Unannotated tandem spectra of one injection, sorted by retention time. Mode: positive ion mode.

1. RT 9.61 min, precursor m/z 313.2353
{97.0771, 17},
{101.0601, 18},
{121.1030, 24},
{127.9674, 20},
{164.9996, 18},
{175.1169, 14},
{177.0487, 19},
{185.0725, 12},
{193.0042, 15},
{194.1631, 19},
{215.0981, 19},
{228.1212, 15},
{229.0860, 20},
{254.0719, 23},
{254.0973, 17},
{267.1391, 24},
{268.1668, 12},
{275.1624, 18},
{279.1936, 16},
{288.0184, 17},
{293.2104, 18},
{294.2188, 12},
{295.1335, 16},
{311.1649, 16},
{311.1929, 21},
{311.2538, 21},
{311.3017, 15},
{313.2360, 999}

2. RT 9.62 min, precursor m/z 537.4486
{143.1286, 54},
{185.1158, 53},
{194.0828, 51},
{211.1306, 47},
{214.1283, 57},
{268.3003, 46},
{270.3230, 46},
{280.2376, 45},
{284.3326, 61},
{296.3334, 62},
{307.1527, 73},
{309.1646, 70},
{311.2200, 301},
{314.3326, 44},
{314.3784, 44},
{331.0622, 44},
{342.0357, 56},
{361.2665, 53},
{397.2539, 49},
{419.2275, 48},
{493.3401, 52},
{534.3953, 45},
{534.5010, 49},
{535.3119, 111},
{535.3391, 52},
{535.4045, 54},
{535.4186, 59},
{537.4471, 999}

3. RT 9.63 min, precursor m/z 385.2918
{90.9747, 37},
{112.0896, 62},
{121.1017, 39},
{138.1004, 32},
{149.0464, 36},
{153.0632, 37},
{157.0163, 33},
{167.1079, 40},
{172.0993, 37},
{187.1472, 38},
{203.0692, 48},
{209.1108, 38},
{216.9271, 45},
{217.0794, 44},
{220.9541, 29},
{241.0947, 60},
{243.1703, 32},
{275.7892, 38},
{302.0172, 30},
{319.1975, 43},
{321.3179, 41},
{327.1348, 35},
{338.3397, 29},
{383.2196, 37},
{383.2769, 41},
{383.3291, 152},
{383.4406, 63},
{385.2934, 999}

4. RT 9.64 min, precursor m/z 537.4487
{101.0720, 58},
{249.1150, 52},
{249.1495, 48},
{267.1624, 52},
{270.3185, 60},
{283.1839, 98},
{284.1917, 59},
{291.1148, 60},
{291.7993, 50},
{298.3422, 50},
{307.1530, 131},
{308.1591, 51},
{309.1653, 61},
{311.2227, 218},
{320.8655, 52},
{351.1624, 52},
{355.2797, 53},
{358.2650, 48},
{367.3108, 49},
{429.4323, 53},
{475.2635, 47},
{499.3813, 51},
{534.8319, 62},
{535.3104, 76},
{535.4310, 96},
{535.4832, 52},
{535.5954, 73},
{537.4471, 999}

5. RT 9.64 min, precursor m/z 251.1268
{157.1035, 62},
{172.0967, 99},
{181.0914, 70},
{192.1379, 68},
{203.0862, 62},
{206.1574, 84},
{208.1431, 121},
{210.0749, 80},
{215.1418, 113},
{229.0198, 117},
{234.1568, 72},
{234.2663, 152},
{235.1343, 117},
{251.1281, 999}

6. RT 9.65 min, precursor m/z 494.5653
{97.0770, 75},
{99.1149, 64},
{107.0869, 55},
{133.0842, 61},
{213.0358, 76},
{218.1234, 60},
{224.0856, 62},
{231.1216, 60},
{251.1241, 115},
{253.1127, 74},
{254.0941, 74},
{263.1348, 67},
{265.1372, 106},
{267.1546, 99},
{267.1913, 60},
{268.2026, 55},
{270.3146, 177},
{285.2048, 56},
{341.0988, 59},
{357.0506, 61},
{404.4301, 60},
{427.1654, 56},
{443.8549, 67},
{491.3022, 56},
{492.2280, 59},
{492.2990, 63},
{492.5412, 63},
{494.5621, 999}

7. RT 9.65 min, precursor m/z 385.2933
{122.1013, 30},
{131.0851, 23},
{140.1404, 25},
{148.0433, 24},
{151.0946, 32},
{156.0984, 20},
{186.1368, 21},
{191.0592, 23},
{223.1369, 23},
{242.9906, 32},
{279.1736, 33},
{285.0805, 27},
{298.9605, 20},
{299.0396, 20},
{303.1584, 20},
{315.1578, 20},
{339.3497, 26},
{342.2416, 25},
{346.0254, 27},
{347.2209, 26},
{351.2220, 28},
{367.2727, 25},
{380.9882, 20},
{383.2110, 27},
{383.2732, 128},
{383.3120, 46},
{383.4367, 24},
{385.2942, 999}

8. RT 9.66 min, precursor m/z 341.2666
{95.0468, 57},
{106.0628, 73},
{140.1145, 42},
{173.0500, 56},
{186.1097, 39},
{205.0741, 34},
{217.0501, 62},
{243.1238, 32},
{255.1155, 37},
{256.1040, 44},
{273.1971, 55},
{275.0688, 39},
{281.1302, 67},
{281.1835, 34},
{282.0743, 56},
{298.1259, 63},
{298.1705, 48},
{299.1324, 49},
{301.1434, 114},
{303.0269, 34},
{309.2007, 38},
{322.1987, 44},
{324.2180, 46},
{325.2712, 44},
{339.2186, 45},
{339.2443, 82},
{339.3389, 40},
{341.2660, 999}

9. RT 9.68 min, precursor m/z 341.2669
{112.0601, 75},
{172.0732, 61},
{172.0914, 70},
{173.1022, 62},
{174.0739, 84},
{184.1054, 72},
{184.8858, 92},
{198.0913, 67},
{223.1342, 68},
{248.0773, 37},
{252.1614, 53},
{257.1739, 86},
{282.1309, 50},
{299.1529, 83},
{301.1418, 52},
{301.2108, 92},
{302.1414, 74},
{304.2045, 65},
{307.1310, 75},
{308.2818, 129},
{317.0380, 74},
{323.2020, 77},
{338.8223, 50},
{339.1892, 78},
{339.2528, 121},
{339.2909, 80},
{339.3605, 93},
{341.2658, 999}

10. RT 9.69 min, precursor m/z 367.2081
{86.0985, 163},
{146.9833, 145},
{172.0940, 133},
{183.1840, 93},
{190.1067, 121},
{193.1974, 145},
{194.0799, 121},
{195.0976, 135},
{211.1134, 135},
{247.0826, 98},
{249.1023, 98},
{254.1098, 128},
{262.1134, 112},
{263.1153, 126},
{267.1584, 100},
{301.1427, 173},
{320.0681, 121},
{320.3492, 124},
{331.1849, 98},
{347.1836, 142},
{350.1607, 103},
{351.2720, 91},
{351.2971, 142},
{365.1269, 117},
{365.1583, 114},
{365.1918, 282},
{365.2237, 275},
{367.2086, 999}

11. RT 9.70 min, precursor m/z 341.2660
{107.9670, 84},
{109.0791, 80},
{123.0807, 66},
{127.1162, 86},
{157.0858, 70},
{172.0965, 18},
{181.1313, 45},
{205.0754, 95},
{205.1336, 77},
{227.1850, 67},
{232.1196, 30},
{253.1376, 72},
{260.1503, 54},
{282.1306, 64},
{283.1466, 35},
{285.0633, 67},
{297.1411, 79},
{301.1385, 46},
{301.1744, 51},
{302.1481, 58},
{307.1934, 58},
{313.1559, 35},
{320.9433, 21},
{321.1713, 28},
{339.2112, 58},
{339.2759, 50},
{339.3492, 71},
{341.2661, 999}

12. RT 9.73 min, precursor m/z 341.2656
{85.0649, 48},
{98.1002, 52},
{107.9671, 71},
{112.0833, 62},
{125.1027, 51},
{143.1071, 47},
{149.1338, 45},
{173.1075, 58},
{181.1288, 47},
{205.0798, 52},
{217.0830, 57},
{222.1850, 44},
{250.1326, 49},
{258.1249, 53},
{273.1149, 66},
{275.1622, 54},
{293.2000, 49},
{301.1440, 102},
{301.2093, 56},
{302.1519, 46},
{305.1484, 55},
{307.2426, 53},
{313.2020, 49},
{325.2102, 67},
{339.1775, 106},
{339.2605, 78},
{339.3386, 49},
{341.2651, 999}

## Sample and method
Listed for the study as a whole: Homo sapiens, environmental samples
Mass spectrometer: maXis
Preparation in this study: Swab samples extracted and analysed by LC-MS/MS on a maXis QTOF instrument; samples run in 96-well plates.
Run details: material: house wall surface
Data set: Amazon skin and environmental samples
MassIVE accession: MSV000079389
